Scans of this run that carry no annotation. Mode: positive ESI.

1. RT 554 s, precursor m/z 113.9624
91.0011:10000
91.9979:1842
95.0025:865
101.0046:1015
102.0093:977
103.0115:1015
113.9633:2556

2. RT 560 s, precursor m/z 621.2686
314.1400:434
358.1294:520
405.1960:549
406.3930:434
419.2212:462
422.2318:520
432.1948:405
433.2031:1921
446.2141:853
447.2103:607
474.2006:419
475.2375:477
476.7949:462
477.2330:477
488.2057:549
502.3107:491
503.2509:462
519.2421:968
521.2023:679
521.2507:939
531.3027:448
547.2344:1517
548.2329:607
549.2521:477
550.2477:708
593.2784:997
594.2770:1055
621.2692:10000

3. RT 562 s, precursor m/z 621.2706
185.1082:401
185.9518:428
224.1147:374
227.9357:374
403.1778:441
417.1658:495
418.1780:441
431.2003:388
432.1890:695
433.2041:1283
447.2102:468
448.2239:869
461.1929:775
475.2340:548
503.2493:615
505.1966:495
505.2300:454
520.2408:374
521.2443:909
540.0400:481
547.2346:762
549.2386:428
565.2887:535
575.2467:495
579.1833:388
593.2926:414
594.2756:802
621.2718:10000

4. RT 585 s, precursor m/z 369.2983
146.1044:782
178.9727:578
233.0293:1122
244.8946:986
257.9271:816
264.8629:578
311.1128:748
315.1562:1021
369.2959:10000

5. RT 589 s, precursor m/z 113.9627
81.9952:3894
83.9929:3369
89.9471:1790
91.0016:9683
92.0003:10000
93.0068:8423
99.0264:2947
100.0067:6001

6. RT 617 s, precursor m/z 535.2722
137.0953:266
251.0927:293
279.9788:266
293.0136:332
302.1714:306
316.1958:279
325.1558:332
341.1734:332
356.7599:332
362.6774:266
374.1736:293
405.2112:692
418.2193:306
419.2289:359
433.2340:638
434.2125:545
435.2504:505
437.2556:266
447.2121:1343
448.2414:332
449.2531:612
450.2740:332
463.2257:293
475.2580:319
491.1738:279
507.2953:306
531.0382:319
535.2721:10000

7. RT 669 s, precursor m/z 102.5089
102.0903:8687
102.5060:10000

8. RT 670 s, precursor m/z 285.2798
111.1179:1382
130.1008:1018
131.9773:764
135.1199:909
168.1463:836
174.9495:1273
187.1611:909
187.1943:1091
199.1754:909
210.8858:909
256.0553:1164
263.8894:1200
283.1127:691
283.2846:582
285.2833:10000

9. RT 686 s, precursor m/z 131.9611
121.9652:10000
123.9646:1014
131.9594:1361

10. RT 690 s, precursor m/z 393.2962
87.0449:1309
90.9737:1224
214.9441:717
317.0200:970
391.1263:591
393.3009:10000

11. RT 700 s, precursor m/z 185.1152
115.9669:1116
124.0367:1364
125.0566:454
142.1570:909
143.9594:1240
148.9712:826
179.9793:744
185.1160:10000

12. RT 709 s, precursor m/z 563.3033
220.0972:240
250.1434:229
257.0650:279
314.1640:249
339.1689:260
341.1958:289
363.8395:269
364.1565:229
384.9166:249
389.1807:869
390.1924:269
404.2006:319
419.2296:319
433.2476:240
434.2473:609
435.2546:948
446.2063:389
447.2375:1058
447.3444:279
448.2120:599
453.8387:289
461.2358:609
465.2274:289
474.2388:269
534.2581:329
535.2611:389
535.3062:1098
563.3021:10000

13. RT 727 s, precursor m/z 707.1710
111.0003:1073
187.9049:1373
195.0914:1030
216.1425:1503
225.0371:987
225.0615:1373
299.0497:1073
322.8866:815
327.0727:944
337.2541:1202
354.9789:1245
357.0688:1116
360.0338:687
362.0008:901
404.8430:901
404.9382:729
415.7136:815
431.1009:729
432.0848:1674
433.0977:815
446.1198:729
448.1319:987
457.1668:987
499.2090:944
566.1198:1159
573.2357:3521
680.6289:687
707.1630:10000

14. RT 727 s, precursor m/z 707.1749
81.0744:513
93.0527:769
97.1004:737
168.0407:641
184.9778:801
215.9963:641
223.0786:1506
225.0441:897
234.0080:545
252.9165:769
268.0094:897
282.0621:1025
286.9524:930
304.8268:737
353.1539:545
359.0310:897
372.0870:577
379.0524:673
408.7625:545
448.0938:1025
506.1491:577
545.4772:609
551.7472:673
660.0716:545
660.6282:577
665.0673:545
705.5236:769
707.1679:10000

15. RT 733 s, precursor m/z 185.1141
117.9773:1290
137.0674:1337
143.9184:1475
143.9579:737
158.9689:876
160.9789:645
161.9705:645
162.9655:737
162.9919:1014
163.9859:1060
173.9796:1290
179.9844:1383
185.1150:10000

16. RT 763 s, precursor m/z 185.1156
115.9604:1454
137.1079:668
140.9883:640
143.9145:1047
161.9129:552
161.9666:1366
162.9896:1017
163.9650:494
163.9870:756
173.0748:756
179.9506:436
185.1126:10000

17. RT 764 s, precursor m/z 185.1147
98.9609:667
123.0792:444
126.9747:444
128.0374:583
140.9868:639
143.9158:333
143.9585:750
145.9533:555
151.9837:695
161.0975:639
161.9702:2056
162.9939:1055
163.9629:1139
163.9906:917
165.1252:944
170.9656:667
185.1148:10000

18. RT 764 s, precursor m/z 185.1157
114.9562:2864
115.9642:793
126.0683:1322
133.9750:1146
143.9149:1013
143.9601:3525
158.9554:1013
161.9712:3083
163.0021:837
163.9856:2246
172.9843:2070
179.9805:969
185.1133:10000

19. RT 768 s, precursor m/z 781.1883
109.0260:479
198.9538:530
223.0691:786
224.0648:991
267.0093:718
270.9760:479
285.0070:684
299.0610:769
300.0630:667
355.0717:632
356.0692:854
357.0786:752
358.0693:581
359.0296:564
371.1157:1094
372.0927:649
373.0995:1025
446.1261:615
447.0878:598
516.2739:496
653.4872:513
694.9950:803
767.3959:496
778.2484:496
778.9683:530
779.2267:530
779.4874:1213
781.1895:10000

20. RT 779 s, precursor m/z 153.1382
103.9534:1033
110.0700:1000
121.9494:1166
121.9661:3167
123.9632:2234
131.9652:1400
133.9640:1100
137.0711:1000
144.9809:533
146.9797:1166
153.1394:10000

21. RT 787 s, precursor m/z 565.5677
109.1008:299
122.9927:263
173.9920:418
175.0318:311
181.1167:311
215.9946:275
260.9827:251
271.1176:263
274.2766:215
281.2928:1052
282.2813:7837
283.2782:573
295.1130:370
299.3062:562
300.3076:263
302.2189:251
309.2858:287
309.3307:776
310.3110:3811
311.3251:1577
327.3407:2114
329.3471:203
401.1818:263
477.2311:203
562.3398:263
563.2429:382
563.4142:490
565.5707:10000

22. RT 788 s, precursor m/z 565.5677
123.0460:370
138.0735:370
162.0501:357
281.2985:2277
282.2817:10000
283.2860:1467
299.2615:329
299.3118:933
301.2151:288
307.6876:206
309.3265:1125
310.2686:398
310.3127:7666
310.8543:343
311.3155:2098
312.3168:590
315.2025:233
327.3381:1880
327.8857:302
328.3406:714
408.2272:247
415.2470:316
517.2275:453
539.7881:219
543.9690:247
563.3223:233
563.9863:274
565.5707:9751

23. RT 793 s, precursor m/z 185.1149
103.0470:906
114.9557:1462
116.9523:614
132.9658:731
140.9958:585
143.9559:585
144.9599:555
148.9589:497
157.0690:585
158.9542:439
161.9704:3596
162.9978:555
164.9699:468
172.9937:848
185.1161:10000

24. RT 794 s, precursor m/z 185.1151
84.9364:441
114.9556:1185
116.9721:496
122.9633:551
141.9203:358
143.9580:358
144.9729:799
145.9546:386
148.9620:717
151.9874:688
161.9533:771
161.9749:1295
162.9898:1240
163.9877:1240
167.1423:634
172.9790:579
185.1153:10000

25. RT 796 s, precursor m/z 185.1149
74.9335:619
92.9492:743
104.9477:588
117.9783:1425
121.9592:712
125.0287:929
126.0744:681
132.9704:588
140.9970:650
143.9591:3345
150.9573:526
159.9486:433
159.9792:712
161.9661:1548
162.9946:1332
163.9705:712
172.9834:898
179.9758:2291
180.1455:712
185.1148:10000

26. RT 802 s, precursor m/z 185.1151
114.9586:584
138.9556:632
143.9543:535
145.9800:681
161.9453:414
161.9693:2043
162.9745:341
162.9948:632
163.9938:584
170.0690:754
171.9766:657
179.9777:730
181.9753:414
185.1155:10000

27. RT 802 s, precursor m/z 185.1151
114.9560:644
117.9796:644
134.9659:706
139.9896:368
142.0539:1135
143.9587:1104
144.0529:460
161.9471:675
162.9731:675
162.9923:3496
163.9878:1320
164.9900:828
185.1144:10000

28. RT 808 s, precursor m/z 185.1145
90.9749:1098
114.9540:745
127.9665:941
132.9637:1843
142.9918:549
148.9607:3452
150.9576:1255
161.9685:2040
161.9935:941
163.9674:1059
172.9868:863
179.9825:784
185.1143:10000

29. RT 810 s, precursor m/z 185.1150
114.9542:3022
115.9676:821
122.9748:746
132.8701:858
132.9644:858
133.0275:560
143.9572:895
160.9728:410
161.9735:2052
162.9900:2725
163.9868:1418
167.9626:597
179.9769:1455
185.1133:10000

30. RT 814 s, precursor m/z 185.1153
102.9508:611
114.9562:534
122.9612:801
127.9770:725
131.9384:764
132.9659:1375
143.9611:1870
148.9544:916
160.9611:649
161.9668:878
162.9922:1335
163.9818:1908
185.1161:10000

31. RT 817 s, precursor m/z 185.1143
114.9595:2139
115.9590:818
126.9673:472
129.1189:755
132.9687:629
137.0730:566
140.9993:881
143.9580:2075
161.9652:1887
162.9895:598
163.9917:2798
164.9935:1100
165.9857:912
168.9216:660
171.9763:1415
172.9786:566
181.9766:472
185.1140:10000

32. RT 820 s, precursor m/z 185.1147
114.9619:1071
115.9548:928
116.9515:714
121.9614:750
128.9654:714
133.9727:1036
140.9740:536
143.9610:2036
148.9631:857
156.9438:750
160.9744:679
161.9620:464
161.9790:679
162.9943:1608
163.0845:893
163.9645:1465
163.9919:607
173.9850:1428
185.1145:10000

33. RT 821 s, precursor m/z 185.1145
103.9559:537
114.9590:1376
115.9629:537
116.9514:638
121.9654:638
126.9643:638
143.9576:1276
145.9590:671
161.9680:2316
162.9962:2080
163.1176:806
163.9863:1443
167.0994:705
173.9821:537
179.9805:671
180.9817:739
181.9774:537
185.1165:10000

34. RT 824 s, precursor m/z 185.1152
98.9626:787
114.9567:1344
115.9595:754
122.9613:623
126.9683:623
127.9758:721
132.9665:688
138.0225:853
143.9593:1115
161.9736:2197
162.9835:1147
163.9656:853
163.9897:4294
167.0711:787
168.1104:721
173.9803:853
179.9901:590
185.1124:10000

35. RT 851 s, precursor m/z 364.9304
82.9471:670
90.9775:391
123.0500:875
152.9649:540
160.1053:354
164.0800:652
179.1112:372
203.0574:577
216.0024:447
237.1125:335
237.8658:354
237.9821:819
240.8773:335
249.1207:522
283.8800:596
295.1490:428
296.1657:354
298.9028:503
304.9738:466
325.9318:298
329.2096:335
341.9128:522
343.0668:372
363.1736:223
363.2124:1099
363.2575:670
363.3356:298
364.9293:10000

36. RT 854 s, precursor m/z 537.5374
174.9919:233
253.1003:270
254.2454:623
265.1485:288
281.3007:1935
282.1845:288
282.2812:10000
283.2856:3711
299.3062:1107
310.3094:642
426.7836:372
497.8682:205
537.5412:7583

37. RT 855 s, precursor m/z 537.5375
207.0638:212
271.2706:205
281.2943:1731
282.2808:10000
283.2824:1959
284.2869:378
299.3061:2179
300.3112:1110
310.3087:244
311.2921:228
381.8059:252
492.8283:220
537.5413:7388

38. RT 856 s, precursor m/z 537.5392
165.0599:237
254.2463:303
281.2969:1401
282.2806:10000
283.2830:1622
284.2814:623
299.3090:1981
300.3118:464
310.3105:403
537.5395:5366

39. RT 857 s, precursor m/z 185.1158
114.9549:679
116.9740:1132
118.9690:1019
121.9684:830
122.9601:604
140.9969:792
143.9520:2566
144.9597:981
145.9566:906
148.9613:755
150.9728:604
161.9696:2000
162.9922:2227
163.9653:906
163.9958:2151
171.9798:1207
172.9875:830
173.9900:906
178.0667:1170
179.1086:641
181.9724:868
183.1108:717
185.1182:10000

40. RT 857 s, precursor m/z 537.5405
147.0045:297
168.0378:384
209.0975:454
254.2485:1082
257.1463:314
275.8985:576
281.2977:1501
282.2808:10000
283.2829:2532
284.2834:1030
292.3066:279
299.2718:209
299.3076:2408
299.3481:401
302.8923:349
303.0959:384
305.2099:314
339.8617:367
366.0247:244
387.1535:367
414.8744:227
421.1907:244
496.0327:367
534.3395:349
535.2126:297
537.5378:8271

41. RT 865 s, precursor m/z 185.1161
117.9775:1065
121.9608:1111
143.9629:880
162.9931:555
173.9838:1204
185.1175:10000

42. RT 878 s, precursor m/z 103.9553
92.9452:9331
100.5044:10000

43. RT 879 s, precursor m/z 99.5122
79.9985:1562
88.0025:1652
89.0026:3794
92.9486:670
96.0094:1562
97.0094:10000
98.0068:3303

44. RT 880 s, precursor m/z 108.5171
77.9981:667
80.9302:1852
86.0046:1222
87.0037:3816
90.9501:852
96.0105:889
96.9404:889
97.0476:518
98.0135:10000
98.8837:704
98.9505:1704
98.9878:778
99.9492:1444
106.0141:778

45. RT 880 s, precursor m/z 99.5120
87.0055:2795
88.0042:4954
90.9459:318
91.9648:728
96.0067:659
97.0084:10000
98.0060:4023

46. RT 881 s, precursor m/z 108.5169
77.9987:2856
80.9370:1848
82.9962:2856
86.0061:1218
86.0211:1638
87.0043:10000
89.9322:672
95.0142:1008
96.0074:3823
97.9568:756
98.0128:4958
98.9217:798
98.9421:1008
99.9492:1597
100.1100:714

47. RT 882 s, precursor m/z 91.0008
75.9171:216
75.9449:663
77.9988:448
78.9978:2023
79.9975:580
84.9929:415
88.0035:10000
89.0027:1940

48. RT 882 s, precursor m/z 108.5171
78.0022:1404
85.0496:570
86.0050:2150
87.0044:10000
88.9508:461
90.9462:504
95.0081:921
96.0086:3860
98.0133:2983
98.9419:395
99.0113:351
99.9470:1492
100.9368:746

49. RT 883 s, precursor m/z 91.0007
79.0164:2451
79.9970:3040
86.9885:3235
87.0054:5981
88.0043:10000
88.0238:9805
89.0018:9116
91.0018:3726

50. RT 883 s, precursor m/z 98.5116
78.0014:1627
87.0031:10000
88.0008:1005
90.9471:909
95.9806:1483
97.0079:1244

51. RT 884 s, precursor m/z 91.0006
77.9970:956
79.0005:1832
88.0044:10000
88.0233:3147
89.0006:1593

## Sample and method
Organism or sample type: Citrus sinensis
Instrument: maXis 4G
Preparation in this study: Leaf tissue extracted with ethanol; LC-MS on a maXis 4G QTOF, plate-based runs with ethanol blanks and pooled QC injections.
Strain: Valencia orange
Extract: ethanol
Material: leaf
Study: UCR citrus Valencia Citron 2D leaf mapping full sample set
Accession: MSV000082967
